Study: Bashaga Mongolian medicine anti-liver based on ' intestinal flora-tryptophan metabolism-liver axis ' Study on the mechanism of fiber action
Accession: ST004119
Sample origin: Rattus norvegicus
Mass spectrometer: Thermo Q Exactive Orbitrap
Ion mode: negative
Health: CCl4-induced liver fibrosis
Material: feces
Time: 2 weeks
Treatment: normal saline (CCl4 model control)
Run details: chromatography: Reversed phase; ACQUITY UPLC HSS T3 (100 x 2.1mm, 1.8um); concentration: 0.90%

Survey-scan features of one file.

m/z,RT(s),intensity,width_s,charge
382.2961,575,7.5e4,13,-
511.0519,575,7.4e4,11,-
120.8955,575,6.2e4,24,-
134.8882,575,5.4e4,17,-
415.1203,575,4.7e4,11,-
119.8986,575,3.3e4,17,-
171.9460,575,2.7e4,49,-
433.2242,575,2.1e4,13,-
118.9257,577,2.0e5,15,-
497.3273,577,9.3e4,9,-
499.3469,577,6.5e4,17,-
411.8808,577,6.3e4,68,-
447.3117,577,3.9e4,9,-
479.2833,577,2.8e4,21,-
482.3959,579,3.3e5,7,-
580.2175,579,1.8e5,9,-
535.2731,579,7.3e4,9,-
396.8911,579,6.3e4,49,-
260.9162,579,5.3e4,93,-
297.9226,579,1.9e4,41,-
406.1453,581,4.4e5,11,1
396.1163,581,3.9e5,6,1
339.2151,581,3.4e5,9,-
192.9281,581,1.6e5,106,-
461.3273,581,1.5e5,9,1
356.2056,581,1.4e5,9,-
375.1490,581,1.3e5,13,-
371.1530,581,1.1e5,9,-
438.0587,581,9.5e4,9,-
440.0552,581,8.9e4,9,-
481.2992,581,5.5e4,22,-
407.2027,581,5.5e4,13,-
459.3481,581,5.0e4,26,-
519.2784,581,4.8e4,13,-
425.1481,581,4.1e4,6,-
635.4522,581,3.4e4,38,-
151.8887,581,2.7e4,19,-
571.2890,583,2.9e5,24,1
507.2728,583,2.0e5,9,1
118.9256,583,2.0e5,15,-
607.4579,583,1.6e5,28,1
639.4842,583,1.1e5,13,1
444.3118,583,1.1e5,19,1
353.2312,583,9.2e4,9,-
225.1492,583,3.8e4,15,-
102.9322,583,3.1e4,51,-
465.3123,586,4.7e5,9,-
514.1111,586,2.6e5,9,-
469.3326,586,2.3e5,6,-
516.1082,586,2.1e5,9,-
146.9227,586,1.3e5,17,-
609.4730,586,1.0e5,9,1
115.9151,586,5.2e4,28,-
195.1384,586,3.5e4,41,-
554.3825,586,3.4e4,9,-
639.2765,586,2.8e4,15,-
116.9328,586,2.1e4,13,-
338.2703,588,9.1e4,9,-
457.3322,588,8.7e4,11,-
215.8680,588,8.2e4,19,-
125.8720,588,7.3e4,21,-
461.3637,588,5.9e4,11,-
217.8650,588,4.4e4,17,-
358.8411,588,3.7e4,26,-
345.8939,588,3.5e4,39,-
500.3133,588,2.4e4,25,-
494.1057,588,2.0e4,19,-
462.8783,588,1.9e4,15,-
136.0253,588,1.8e4,19,-
145.9407,588,1.8e4,19,-
326.2700,590,3.3e5,6,-
473.2908,590,8.4e4,13,-
339.1267,590,7.9e4,6,-
368.1297,590,4.8e4,11,-
377.2728,590,2.8e4,28,-
165.9282,590,2.3e4,55,-
164.8351,590,2.1e4,13,-
356.1297,592,3.3e5,11,1
346.1007,592,2.4e5,9,-
415.3219,592,6.4e4,9,-
363.9100,592,3.9e4,28,-
426.8287,592,2.2e4,11,-
521.3847,592,2.1e4,11,-
132.9223,594,3.9e5,40,-
509.2886,594,2.3e5,8,-
234.8195,594,1.5e5,21,-
129.9352,594,1.2e5,85,-
473.3634,594,1.1e5,11,1
327.2904,594,7.2e4,11,-
235.8435,594,4.1e4,43,-
163.8459,594,3.7e4,8,-
411.1845,594,3.7e4,17,-
219.8719,594,3.6e4,15,-
174.8631,594,3.6e4,17,-
384.7659,594,3.3e4,21,-
126.8798,594,2.8e4,19,-
310.8415,594,2.6e4,19,-
525.3245,594,2.6e4,13,-
691.5381,594,2.6e4,36,-
148.9380,594,2.5e4,32,-
